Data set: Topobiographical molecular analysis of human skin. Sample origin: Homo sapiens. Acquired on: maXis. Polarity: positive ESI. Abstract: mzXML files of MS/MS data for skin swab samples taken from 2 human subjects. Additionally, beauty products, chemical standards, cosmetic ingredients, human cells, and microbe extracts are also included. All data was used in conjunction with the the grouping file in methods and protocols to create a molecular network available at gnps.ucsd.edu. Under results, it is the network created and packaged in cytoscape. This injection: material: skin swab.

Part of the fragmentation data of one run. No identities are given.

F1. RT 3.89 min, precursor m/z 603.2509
133.0660,"4"
261.1087,"17"
262.1170,"4"
300.1871,"4"
363.1770,"5"
365.1346,"100"
365.1930,"4"
366.1395,"27"
367.1438,"6"
387.1384,"4"

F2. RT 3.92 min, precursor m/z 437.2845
194.0868,"3"
199.1492,"2"
227.1267,"5"
281.1841,"3"
384.2311,"3"
395.1414,"3"
434.2597,"3"
435.2350,"15"
435.2656,"15"
437.2856,"100"

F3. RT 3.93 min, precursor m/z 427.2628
100.0498,"8"
243.0540,"12"
253.1464,"9"
324.1351,"18"
351.2161,"9"
389.2694,"8"
391.2382,"10"
395.2398,"19"
425.2461,"11"
427.2626,"100"

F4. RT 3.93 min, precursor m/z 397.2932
127.0760,"39"
127.1132,"68"
147.1163,"43"
161.0594,"36"
163.1443,"57"
257.1509,"40"
279.2367,"100"
343.2567,"89"
347.2333,"39"
360.2567,"56"

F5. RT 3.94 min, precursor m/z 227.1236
105.0332,"13"
109.1003,"8"
147.1097,"8"
149.0586,"39"
155.1067,"10"
189.1660,"7"
192.0866,"7"
207.1337,"10"
209.1517,"15"
227.1233,"100"

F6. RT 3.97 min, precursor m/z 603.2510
197.0124,"4"
215.0218,"4"
261.1091,"19"
363.1715,"3"
365.1349,"100"
365.1895,"4"
366.1394,"21"
367.1078,"4"
367.1407,"6"
565.2922,"4"

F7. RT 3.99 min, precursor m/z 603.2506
261.1102,"23"
262.1139,"5"
365.1358,"100"
365.1959,"4"
366.1401,"19"
367.1383,"3"
387.1415,"4"
433.1804,"5"

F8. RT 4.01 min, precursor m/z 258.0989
105.0332,"36"
106.0360,"7"
160.9911,"3"
163.0751,"100"
164.0786,"12"
197.0134,"3"
239.1263,"29"
240.1338,"6"
241.1290,"3"
258.1027,"8"

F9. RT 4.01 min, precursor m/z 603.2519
105.0730,"5"
143.0699,"4"
261.1090,"27"
262.1138,"11"
365.1350,"100"
366.1370,"27"
367.1403,"5"
441.1375,"4"
496.1333,"4"
585.3661,"5"

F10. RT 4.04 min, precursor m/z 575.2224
179.0012,"5"
259.1664,"5"
261.1081,"52"
262.1127,"13"
335.1811,"6"
337.1035,"100"
337.1964,"5"
338.1073,"31"
358.0763,"13"
442.5067,"5"

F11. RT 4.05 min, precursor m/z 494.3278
105.0338,"23"
163.0737,"86"
239.1275,"100"
240.1295,"19"
256.1578,"11"
261.1059,"54"
314.2671,"13"
476.3142,"37"
492.2581,"12"
494.3249,"20"

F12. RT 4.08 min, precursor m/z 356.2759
140.1421,"11"
162.0678,"8"
163.0765,"17"
167.1095,"10"
188.1203,"9"
189.0978,"9"
339.2078,"10"
340.2121,"16"
354.2283,"14"
356.2795,"100"

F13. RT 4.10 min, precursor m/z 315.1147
105.0340,"37"
139.1110,"9"
149.0598,"100"
153.0893,"8"
235.1659,"9"
249.2226,"13"
259.2122,"10"
277.2176,"20"
295.2238,"15"
296.2218,"9"

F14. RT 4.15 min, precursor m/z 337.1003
105.0679,"4"
183.0986,"4"
220.0537,"4"
247.1688,"4"
251.2016,"4"
264.1738,"4"
317.1367,"4"
335.1789,"10"
335.2132,"4"
337.1026,"100"

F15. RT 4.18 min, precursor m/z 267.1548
109.0277,"9"
121.0990,"10"
132.0451,"7"
149.0582,"9"
163.1180,"7"
175.1459,"8"
185.1326,"10"
191.1042,"9"
265.1011,"12"
267.1560,"100"

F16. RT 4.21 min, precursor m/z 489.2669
175.1100,"30"
227.1276,"85"
245.1354,"27"
265.1435,"65"
283.1531,"69"
301.1624,"21"
435.2372,"41"
453.2439,"37"
471.2563,"100"
472.2579,"54"

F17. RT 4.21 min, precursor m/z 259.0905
105.0321,"9"
119.0816,"9"
139.0511,"9"
163.0757,"15"
164.0775,"29"
172.0758,"10"
225.1481,"9"
227.1617,"12"
251.0282,"9"
259.0928,"100"

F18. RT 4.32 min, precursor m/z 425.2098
109.0658,"8"
205.0431,"12"
219.0993,"9"
278.1288,"10"
312.0836,"9"
361.1714,"11"
371.2310,"8"
422.2188,"13"
423.2307,"27"
425.2137,"100"

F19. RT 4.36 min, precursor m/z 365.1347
95.0508,"2"
105.0688,"2"
193.1627,"3"
243.1007,"3"
247.1655,"3"
263.1304,"4"
349.2244,"2"
363.1626,"22"
363.2104,"4"
365.1336,"100"

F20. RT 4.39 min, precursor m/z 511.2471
125.0926,"17"
154.0993,"10"
155.0991,"10"
205.1643,"10"
261.1032,"16"
287.1226,"11"
348.1095,"13"
495.2857,"13"
509.3083,"11"
511.2507,"100"

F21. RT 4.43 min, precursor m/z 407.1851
149.0937,"5"
189.0958,"4"
229.1429,"8"
247.0751,"4"
257.1382,"5"
313.1943,"4"
369.2196,"4"
387.2377,"5"
405.2609,"4"
407.1888,"100"

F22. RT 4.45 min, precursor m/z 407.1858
215.0190,"9"
229.1435,"21"
312.1958,"9"
333.2094,"9"
371.2435,"24"
372.2499,"8"
373.2296,"8"
390.2458,"8"
405.2251,"18"
407.1881,"100"

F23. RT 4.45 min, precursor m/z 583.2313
133.0853,"9"
143.0817,"11"
174.0819,"8"
221.1422,"11"
267.1555,"11"
289.1421,"8"
367.1457,"10"
580.3441,"17"
581.3609,"23"
583.2353,"100"

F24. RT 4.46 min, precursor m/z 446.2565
145.0665,"33"
147.0463,"15"
189.0939,"16"
233.1191,"33"
241.1453,"13"
245.1369,"12"
259.1518,"22"
321.1722,"100"
322.1737,"26"
323.1739,"11"

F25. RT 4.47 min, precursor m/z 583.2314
99.0422,"8"
128.0640,"10"
261.1042,"11"
267.1560,"10"
321.2106,"9"
523.2245,"8"
580.3461,"9"
581.2127,"8"
581.3021,"13"
583.2354,"100"

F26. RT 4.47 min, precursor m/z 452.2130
141.1147,"12"
178.1715,"10"
184.0738,"10"
201.0560,"13"
351.2086,"12"
414.2496,"15"
449.1830,"15"
449.2507,"29"
450.1839,"14"
452.2162,"100"

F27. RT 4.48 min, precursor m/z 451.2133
125.0980,"10"
205.1302,"7"
246.1384,"8"
319.1899,"8"
322.1719,"7"
448.2465,"7"
449.1743,"20"
449.2488,"27"
449.3038,"7"
451.2162,"100"

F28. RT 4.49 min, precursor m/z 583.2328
143.0834,"8"
225.1168,"7"
271.1899,"7"
404.2273,"7"
409.2236,"10"
523.2122,"8"
533.3522,"8"
580.3541,"10"
581.3687,"15"
583.2331,"100"

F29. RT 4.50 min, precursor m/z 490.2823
103.0202,"12"
145.0680,"15"
147.0467,"42"
189.0928,"23"
191.0730,"19"
227.1282,"17"
235.0994,"33"
365.1987,"100"
366.1999,"26"
469.2411,"15"

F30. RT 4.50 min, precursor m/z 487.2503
103.0206,"16"
147.0458,"27"
189.0922,"17"
191.0739,"18"
227.1274,"34"
235.1009,"15"
245.1386,"19"
299.1460,"16"
365.1983,"100"
469.2439,"47"

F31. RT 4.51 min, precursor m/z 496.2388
149.0597,"7"
261.1095,"27"
362.6720,"7"
364.1198,"7"
366.1446,"7"
425.2677,"9"
441.2948,"11"
481.2827,"7"
493.3122,"12"
496.2432,"100"

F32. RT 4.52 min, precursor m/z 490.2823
145.0676,"12"
147.0459,"36"
189.0952,"15"
191.0716,"14"
227.1254,"17"
233.1190,"13"
235.0985,"18"
365.1991,"100"
366.2039,"25"
469.2402,"16"

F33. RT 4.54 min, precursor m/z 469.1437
105.0712,"1"
149.0573,"1"
201.1180,"1"
261.1074,"1"
291.1421,"1"
357.7027,"1"
413.2467,"1"
433.2446,"1"
467.2637,"2"
469.1469,"100"

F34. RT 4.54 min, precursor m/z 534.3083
103.0213,"9"
147.0465,"47"
191.0728,"17"
235.0987,"15"
279.1260,"13"
367.1772,"9"
409.2245,"100"
410.2265,"22"
411.2227,"14"
534.3095,"28"

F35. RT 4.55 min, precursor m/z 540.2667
155.1040,"19"
225.0980,"15"
227.1226,"15"
337.1064,"21"
489.3149,"17"
489.3504,"16"
505.3476,"20"
537.2738,"16"
537.3370,"18"
540.2694,"100"

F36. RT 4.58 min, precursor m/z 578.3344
147.0462,"30"
191.0722,"29"
235.0990,"29"
261.1094,"12"
337.1027,"25"
381.1900,"16"
441.2154,"12"
453.2498,"100"
454.2522,"38"
578.3375,"54"

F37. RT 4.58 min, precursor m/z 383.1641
95.0858,"19"
107.0899,"12"
117.0682,"13"
197.1188,"11"
273.1972,"13"
287.2001,"11"
323.0769,"12"
323.1461,"18"
365.2264,"11"
383.1655,"100"

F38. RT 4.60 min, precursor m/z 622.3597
103.0220,"22"
145.0658,"17"
147.0457,"41"
191.0726,"32"
235.0980,"17"
323.1505,"16"
497.2743,"100"
498.2794,"31"
499.2759,"14"
622.3638,"94"

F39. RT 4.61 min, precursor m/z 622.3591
103.0221,"21"
147.0445,"33"
175.0959,"16"
191.0704,"15"
497.2751,"56"
498.2814,"36"
499.2719,"17"
603.3799,"16"
619.3761,"24"
622.3652,"100"

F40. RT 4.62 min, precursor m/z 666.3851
145.0685,"11"
147.0461,"24"
191.0745,"12"
211.1349,"8"
235.0992,"16"
365.1970,"13"
453.2514,"9"
541.3029,"92"
542.3054,"34"
666.3907,"100"

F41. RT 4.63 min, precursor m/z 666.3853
103.0196,"16"
145.0669,"13"
147.0455,"21"
189.0936,"11"
191.0714,"22"
235.0982,"15"
337.1028,"15"
541.3039,"58"
542.3029,"18"
666.3903,"100"

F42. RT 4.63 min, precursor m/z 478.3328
109.1011,"6"
135.0827,"6"
149.0961,"8"
165.0834,"6"
298.2607,"8"
301.1819,"6"
316.2845,"72"
317.2824,"10"
460.3189,"6"
478.3343,"100"

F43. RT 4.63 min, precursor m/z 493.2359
125.0536,"9"
261.1869,"9"
273.1690,"16"
337.0961,"12"
337.2005,"9"
401.2176,"19"
452.2416,"9"
473.2767,"10"
491.2615,"16"
493.2402,"100"

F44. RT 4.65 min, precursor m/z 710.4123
95.0490,"15"
103.0203,"19"
131.0864,"13"
147.0478,"19"
191.0712,"15"
365.1328,"88"
366.1380,"27"
395.2342,"13"
585.3304,"39"
710.4188,"100"

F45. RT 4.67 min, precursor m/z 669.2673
131.0874,"8"
169.1001,"10"
247.1626,"8"
329.1871,"10"
337.1981,"8"
343.1812,"8"
353.1951,"20"
667.2401,"8"
667.3329,"12"
669.2720,"100"

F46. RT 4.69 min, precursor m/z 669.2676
117.0706,"9"
133.1019,"6"
190.1051,"8"
228.1379,"6"
337.1968,"9"
357.1615,"7"
365.1324,"5"
666.2988,"7"
667.3640,"11"
669.2712,"100"

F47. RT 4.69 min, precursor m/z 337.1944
107.0816,"10"
119.0903,"7"
121.0981,"7"
185.0975,"7"
204.0667,"7"
209.0795,"13"
261.1869,"10"
307.1892,"7"
335.2197,"100"
337.1986,"34"

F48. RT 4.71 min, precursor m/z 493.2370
119.0838,"5"
151.1423,"4"
161.0116,"4"
251.1891,"4"
253.1433,"6"
285.1803,"4"
439.2841,"4"
490.2823,"4"
491.2937,"8"
493.2405,"100"

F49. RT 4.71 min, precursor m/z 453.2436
100.1135,"10"
123.0805,"10"
209.1149,"13"
227.1274,"19"
367.1687,"15"
417.2759,"11"
451.1837,"12"
451.2330,"12"
451.2635,"17"
453.2447,"100"

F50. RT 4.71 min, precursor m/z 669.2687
143.0833,"17"
145.0648,"13"
169.1002,"9"
227.1395,"9"
280.2652,"13"
288.2934,"11"
316.2813,"23"
365.1302,"11"
541.7196,"8"
669.2697,"100"

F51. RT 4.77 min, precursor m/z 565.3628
137.0865,"15"
143.1068,"14"
193.0910,"14"
337.1081,"20"
527.3332,"15"
529.3983,"14"
546.3632,"15"
562.3397,"22"
563.2753,"16"
563.3543,"100"

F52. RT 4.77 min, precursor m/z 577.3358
201.1224,"12"
251.1197,"10"
261.1071,"46"
337.1031,"100"
338.1071,"47"
365.1358,"68"
366.1363,"20"
561.2968,"11"
575.3280,"23"
577.3354,"48"

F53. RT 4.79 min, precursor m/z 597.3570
99.0462,"8"
155.0981,"9"
212.1050,"9"
268.1635,"10"
271.1768,"9"
366.1426,"11"
545.3582,"9"
594.3263,"14"
595.3535,"22"
597.3571,"100"

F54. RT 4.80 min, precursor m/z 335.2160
149.0569,"13"
150.0630,"14"
151.0641,"6"
280.2372,"3"
288.1613,"3"
304.1826,"3"
317.1659,"4"
333.1633,"3"
333.2047,"9"
335.2183,"100"

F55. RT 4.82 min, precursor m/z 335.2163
105.0322,"2"
149.0607,"6"
150.0639,"2"
151.1130,"2"
175.1118,"2"
183.0261,"3"
316.2854,"2"
317.1968,"3"
333.1999,"3"
335.2191,"100"

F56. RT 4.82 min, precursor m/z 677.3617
335.2184,"83"
336.2223,"20"
337.1031,"40"
338.1020,"9"
365.1343,"100"
366.1349,"28"
366.1914,"7"
438.0101,"7"
453.2358,"6"
675.3757,"8"

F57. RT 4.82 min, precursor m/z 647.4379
105.0679,"11"
149.0556,"8"
315.1290,"9"
335.2194,"100"
336.2268,"13"
337.1020,"39"
365.1341,"15"
467.2158,"8"
628.2980,"8"
629.3881,"8"

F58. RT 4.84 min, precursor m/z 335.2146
105.0308,"18"
109.1032,"12"
137.0619,"12"
149.0581,"25"
150.0634,"33"
157.1027,"14"
299.1539,"15"
316.2826,"13"
333.2026,"60"
335.2181,"100"

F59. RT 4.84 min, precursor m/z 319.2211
113.0612,"10"
145.0601,"9"
200.8927,"9"
218.1058,"11"
237.1395,"10"
239.1276,"10"
259.1667,"10"
287.2003,"11"
301.1080,"10"
319.2211,"100"

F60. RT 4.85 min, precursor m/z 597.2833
211.1355,"21"
245.1366,"22"
246.1386,"25"
319.1889,"18"
351.2126,"21"
379.2051,"20"
399.2267,"20"
441.2575,"20"
595.3405,"39"
597.2919,"100"

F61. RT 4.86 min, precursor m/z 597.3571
146.0940,"9"
149.0963,"11"
180.0635,"7"
221.1554,"7"
277.2048,"9"
295.1898,"7"
594.2996,"8"
594.3385,"11"
595.3373,"15"
597.3591,"100"

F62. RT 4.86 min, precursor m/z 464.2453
105.0699,"15"
106.0731,"11"
145.1033,"13"
147.1160,"100"
148.1217,"11"
207.1352,"22"
262.1101,"13"
327.1779,"29"
387.2036,"64"
461.2486,"12"

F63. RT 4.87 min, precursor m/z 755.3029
117.0675,"7"
119.0838,"7"
123.0792,"7"
129.0681,"7"
131.0836,"8"
191.1077,"7"
195.1158,"7"
253.1581,"11"
753.4211,"10"
755.3104,"100"

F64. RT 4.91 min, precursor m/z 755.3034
129.0691,"12"
143.0834,"8"
145.1026,"11"
165.0720,"9"
167.0858,"10"
195.1156,"16"
253.1604,"8"
365.1458,"7"
395.1872,"7"
755.3096,"100"

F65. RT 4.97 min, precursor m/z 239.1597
105.0324,"61"
106.0377,"7"
111.0388,"10"
129.1304,"7"
138.0986,"7"
163.0745,"83"
164.0753,"16"
177.1646,"7"
230.0898,"8"
239.1614,"100"

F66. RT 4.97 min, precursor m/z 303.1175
95.0819,"9"
149.0580,"15"
163.0738,"16"
210.8502,"12"
217.1027,"11"
221.1966,"9"
232.0784,"10"
243.1129,"9"
267.2006,"12"
303.1189,"100"

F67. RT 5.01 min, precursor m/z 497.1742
133.1074,"7"
227.1289,"10"
242.1313,"7"
261.1093,"14"
262.1165,"8"
337.0984,"9"
445.2950,"8"
445.3316,"9"
447.2959,"7"
497.1767,"100"

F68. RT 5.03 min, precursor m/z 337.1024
92.0570,"3"
125.0937,"3"
205.1218,"3"
229.0416,"3"
260.1310,"3"
306.6728,"4"
309.2068,"3"
335.1771,"5"
335.2164,"9"
337.1032,"100"

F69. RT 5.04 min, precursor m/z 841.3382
133.1005,"10"
141.0708,"9"
187.1100,"9"
207.1171,"9"
219.1181,"8"
421.1990,"12"
481.2195,"9"
541.2385,"16"
721.3121,"17"
841.3429,"100"

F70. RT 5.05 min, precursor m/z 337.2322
125.0568,"7"
131.0351,"7"
194.1617,"8"
218.9787,"8"
238.0895,"8"
304.1669,"9"
315.1678,"8"
330.7045,"8"
335.2180,"15"
337.2319,"100"

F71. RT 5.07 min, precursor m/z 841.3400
95.0490,"7"
170.1055,"8"
181.1042,"8"
193.0984,"10"
238.1631,"8"
279.1728,"12"
541.2424,"11"
601.2506,"11"
700.3411,"9"
841.3445,"100"

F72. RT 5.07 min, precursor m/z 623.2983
111.0702,"11"
125.0972,"19"
227.1289,"16"
261.1139,"11"
337.1075,"13"
365.1332,"17"
605.3682,"12"
609.3400,"14"
621.3768,"11"
623.3053,"100"

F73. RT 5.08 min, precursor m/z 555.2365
117.0691,"5"
121.1013,"6"
147.0471,"5"
293.2127,"5"
495.2199,"8"
521.3489,"9"
523.3581,"7"
537.3335,"6"
553.3066,"6"
555.2387,"100"

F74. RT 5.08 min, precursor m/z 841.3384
119.0834,"8"
131.0851,"7"
149.0948,"9"
194.1035,"8"
222.1396,"8"
279.1718,"13"
482.2095,"8"
541.2393,"9"
601.2623,"14"
841.3436,"100"

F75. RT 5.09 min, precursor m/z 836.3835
123.0805,"36"
131.0867,"40"
211.1477,"30"
339.1925,"37"
459.2398,"34"
579.2727,"39"
699.3234,"57"
700.3224,"30"
759.3411,"50"
836.3889,"100"

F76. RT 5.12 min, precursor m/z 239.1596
105.0338,"32"
106.0356,"7"
117.0912,"7"
123.0840,"5"
135.0411,"9"
163.0752,"61"
164.0773,"10"
165.0605,"6"
237.1505,"6"
239.1616,"100"

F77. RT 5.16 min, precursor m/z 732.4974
119.0860,"8"
177.0556,"16"
300.2859,"11"
316.3176,"13"
318.2992,"100"
319.3038,"26"
320.3094,"9"
415.2115,"10"
437.1910,"20"
713.4646,"7"

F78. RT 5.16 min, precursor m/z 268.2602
119.0867,"11"
128.9882,"9"
135.0797,"16"
160.0419,"10"
160.1199,"9"
169.0497,"22"
224.0852,"12"
236.0891,"30"
254.0986,"15"
268.2626,"100"

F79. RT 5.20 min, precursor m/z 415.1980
107.0864,"18"
119.0851,"100"
135.0794,"21"
166.0966,"13"
229.1380,"14"
247.1378,"12"
288.1311,"12"
379.2847,"16"
383.2399,"16"
399.2433,"15"

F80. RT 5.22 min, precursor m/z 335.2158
121.1057,"4"
135.1151,"5"
149.0598,"11"
150.0621,"13"
151.0410,"4"
270.9053,"4"
275.1975,"5"
333.1621,"9"
333.2009,"19"
335.2183,"100"

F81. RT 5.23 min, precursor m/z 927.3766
141.0693,"8"
167.0841,"8"
181.0983,"10"
205.1016,"7"
247.1470,"13"
507.2347,"9"
687.2968,"9"
807.3271,"7"
923.0121,"18"
927.3826,"100"

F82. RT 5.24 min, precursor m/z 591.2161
137.0592,"100"
138.0613,"13"
157.0628,"19"
203.1053,"18"
205.0502,"23"
247.0609,"54"
321.1122,"19"
327.1593,"33"
427.3552,"14"
589.2963,"15"

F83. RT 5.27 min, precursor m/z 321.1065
145.1008,"8"
151.1081,"8"
153.0917,"6"
166.1709,"6"
205.0534,"7"
246.1198,"7"
279.1942,"7"
310.0498,"7"
319.1852,"8"
321.1088,"100"

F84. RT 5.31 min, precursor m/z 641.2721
91.0564,"7"
133.1006,"13"
141.0676,"9"
157.1002,"11"
227.0571,"8"
227.1220,"7"
317.1405,"8"
337.1021,"9"
639.3497,"16"
641.2760,"100"

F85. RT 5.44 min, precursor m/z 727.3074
105.0691,"6"
107.0833,"6"
117.0676,"6"
285.1834,"6"
286.1961,"6"
411.2357,"16"
413.2459,"6"
646.3196,"7"
647.3088,"6"
727.3140,"100"

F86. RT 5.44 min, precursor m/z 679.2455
337.1047,"51"
338.1049,"8"
365.1352,"100"
366.1385,"14"
367.1411,"4"

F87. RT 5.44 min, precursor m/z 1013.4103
117.0691,"19"
195.1149,"13"
593.2692,"14"
653.2919,"17"
654.2952,"22"
713.3232,"37"
752.3534,"12"
773.3356,"11"
1010.4733,"12"
1013.4219,"100"

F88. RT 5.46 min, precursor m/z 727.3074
105.0703,"7"
117.0692,"6"
129.0704,"5"
137.0633,"5"
145.0984,"6"
169.1006,"5"
225.1645,"6"
285.1820,"7"
725.4181,"6"
727.3156,"100"

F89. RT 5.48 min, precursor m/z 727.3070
91.0545,"10"
117.0683,"12"
131.0853,"8"
155.0858,"9"
183.1153,"17"
355.9079,"8"
646.3051,"8"
725.4281,"14"
725.4854,"11"
727.3153,"100"

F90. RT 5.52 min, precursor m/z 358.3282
105.0332,"29"
125.0959,"4"
161.0646,"4"
163.0742,"100"
164.0797,"15"
167.1102,"4"
235.1171,"4"
293.2391,"4"
341.3386,"5"
356.2776,"5"

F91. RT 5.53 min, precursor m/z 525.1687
133.1038,"5"
143.1040,"5"
327.2177,"4"
360.2751,"5"
455.3506,"4"
473.3606,"5"
507.3722,"5"
523.3186,"8"
523.3731,"4"
525.1738,"100"

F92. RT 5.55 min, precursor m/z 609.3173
145.0985,"10"
167.1114,"7"
173.0964,"8"
311.1152,"7"
337.1048,"13"
416.2398,"7"
477.2615,"7"
606.3942,"9"
607.3320,"17"
609.3220,"100"

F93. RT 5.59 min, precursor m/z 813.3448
117.0661,"5"
143.0851,"5"
168.0918,"7"
209.1352,"7"
251.1781,"11"
513.2498,"5"
573.2521,"7"
732.3452,"5"
811.4516,"7"
813.3506,"100"

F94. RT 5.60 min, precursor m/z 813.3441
105.0670,"7"
117.0700,"8"
121.1013,"11"
167.0852,"7"
197.1316,"8"
210.1422,"10"
251.1768,"11"
693.3143,"8"
809.4056,"7"
813.3519,"100"

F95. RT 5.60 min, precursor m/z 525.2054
105.0343,"5"
123.1159,"4"
127.0760,"4"
173.1338,"4"
175.1467,"5"
221.1553,"4"
321.2052,"5"
505.3469,"5"
523.3202,"4"
525.2081,"100"

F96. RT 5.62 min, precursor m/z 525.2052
105.0342,"3"
155.1098,"3"
183.0906,"3"
326.2185,"2"
335.2210,"3"
365.1282,"2"
413.2630,"2"
489.3571,"4"
523.3161,"2"
525.2076,"100"

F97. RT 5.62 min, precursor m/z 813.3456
95.0858,"9"
120.0926,"7"
129.0712,"12"
131.0852,"10"
167.0868,"9"
171.1084,"8"
209.1349,"7"
227.1286,"7"
251.1776,"12"
813.3519,"100"

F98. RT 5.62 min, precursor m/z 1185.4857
503.2766,"14"
765.3460,"16"
886.3898,"14"
945.4103,"19"
946.4134,"13"
1005.4246,"23"
1006.4315,"15"
1065.4481,"22"
1125.4636,"16"
1185.4940,"100"

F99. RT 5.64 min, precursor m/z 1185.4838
705.3303,"10"
825.3606,"16"
885.3898,"16"
945.4151,"10"
946.4061,"14"
1005.4372,"13"
1006.4352,"11"
1065.4424,"13"
1182.5420,"13"
1185.4922,"100"

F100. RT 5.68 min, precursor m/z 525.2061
107.0861,"5"
135.0787,"6"
148.0903,"5"
165.0866,"7"
263.1956,"6"
295.1902,"6"
471.3463,"5"
473.3660,"7"
507.3527,"5"
525.2086,"100"

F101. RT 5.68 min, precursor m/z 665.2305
125.0936,"8"
163.0741,"7"
337.1030,"34"
338.1109,"16"
351.1171,"100"
352.1208,"28"
353.2047,"11"
365.1323,"11"
663.3306,"8"
663.4000,"8"

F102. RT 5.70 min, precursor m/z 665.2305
131.0886,"5"
147.1140,"8"
337.1037,"61"
338.1072,"17"
351.1194,"100"
351.2087,"5"
352.1232,"24"
353.1245,"6"
365.1415,"6"
663.3375,"11"

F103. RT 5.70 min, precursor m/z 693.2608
110.0250,"6"
337.0982,"6"
351.1194,"97"
352.1224,"19"
353.1222,"6"
365.1356,"100"
366.1386,"39"
503.3420,"6"
690.4583,"8"
691.3655,"10"

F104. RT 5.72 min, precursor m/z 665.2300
227.1237,"7"
277.2278,"5"
337.1042,"64"
338.1060,"36"
349.1886,"6"
351.1195,"100"
352.1251,"25"
366.1322,"5"
662.3901,"5"
663.3331,"7"

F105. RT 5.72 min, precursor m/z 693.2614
107.0508,"11"
121.1005,"10"
245.0543,"14"
349.1997,"10"
351.1186,"71"
352.1211,"21"
365.1356,"100"
366.1377,"44"
367.1446,"13"
691.4019,"14"

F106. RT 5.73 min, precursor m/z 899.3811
129.0707,"5"
141.0668,"5"
145.0995,"5"
213.1284,"5"
277.1943,"7"
479.2395,"13"
599.2856,"5"
818.3903,"8"
895.4369,"5"
899.3882,"100"

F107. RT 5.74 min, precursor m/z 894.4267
91.0511,"34"
131.0853,"38"
145.0993,"28"
193.0995,"25"
235.1461,"25"
517.2784,"33"
577.2986,"30"
817.3818,"97"
818.3953,"39"
894.4307,"100"

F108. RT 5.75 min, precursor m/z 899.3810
129.0699,"9"
167.0896,"9"
181.1001,"9"
209.1332,"8"
278.1945,"9"
337.2210,"13"
539.2610,"9"
659.3018,"11"
897.4114,"8"
899.3880,"100"

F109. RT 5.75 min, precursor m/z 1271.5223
911.3970,"11"
971.4215,"16"
1031.4458,"26"
1091.4586,"27"
1092.4658,"13"
1151.4926,"23"
1152.5054,"24"
1211.5176,"28"
1212.5125,"17"
1271.5330,"100"

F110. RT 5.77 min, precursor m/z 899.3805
116.0637,"9"
125.0959,"8"
157.1002,"8"
213.1239,"8"
295.2013,"10"
539.2579,"11"
599.2850,"9"
819.3948,"12"
849.3505,"8"
899.3884,"100"

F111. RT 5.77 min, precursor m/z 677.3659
227.1274,"6"
315.1236,"7"
337.1045,"36"
338.1096,"21"
345.1952,"7"
365.1344,"100"
366.1394,"17"
367.1440,"8"
435.1770,"6"
675.3923,"8"

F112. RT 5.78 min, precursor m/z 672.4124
107.0857,"16"
143.0842,"20"
244.1215,"15"
333.2026,"16"
337.1033,"15"
365.1353,"100"
366.1382,"29"
367.2524,"14"
423.2939,"16"
467.3024,"14"

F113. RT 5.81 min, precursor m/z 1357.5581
1057.4590,"17"
1117.4844,"16"
1177.5018,"30"
1178.5125,"17"
1237.5262,"39"
1238.5306,"20"
1297.5424,"26"
1298.5488,"18"
1353.6174,"14"
1357.5604,"100"

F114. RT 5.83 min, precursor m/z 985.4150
117.0691,"16"
129.0677,"14"
155.0866,"17"
171.1169,"17"
192.0943,"12"
423.2533,"19"
565.2753,"13"
904.4260,"24"
981.4645,"23"
985.4240,"100"

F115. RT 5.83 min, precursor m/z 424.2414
184.0740,"9"
243.1783,"9"
247.2394,"13"
265.2505,"100"
266.2550,"11"
281.1745,"9"
282.2737,"14"
287.1567,"9"
326.2663,"46"
343.2221,"13"

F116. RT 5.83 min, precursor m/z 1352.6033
161.1000,"19"
233.1346,"18"
287.1668,"20"
351.2091,"16"
735.3698,"20"
1177.5032,"26"
1237.5149,"40"
1297.5588,"49"
1298.5637,"21"
1352.6135,"100"

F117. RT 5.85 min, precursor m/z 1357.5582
937.4135,"15"
1117.5006,"14"
1177.5029,"25"
1178.5063,"14"
1237.5284,"17"
1238.5242,"18"
1297.5439,"25"
1298.5496,"31"
1354.5969,"12"
1357.5677,"100"

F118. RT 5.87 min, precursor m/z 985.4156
141.0695,"9"
207.1122,"11"
220.1255,"9"
357.1425,"12"
363.2267,"9"
483.2723,"11"
625.2984,"16"
981.4733,"12"
982.4698,"12"
985.4273,"100"
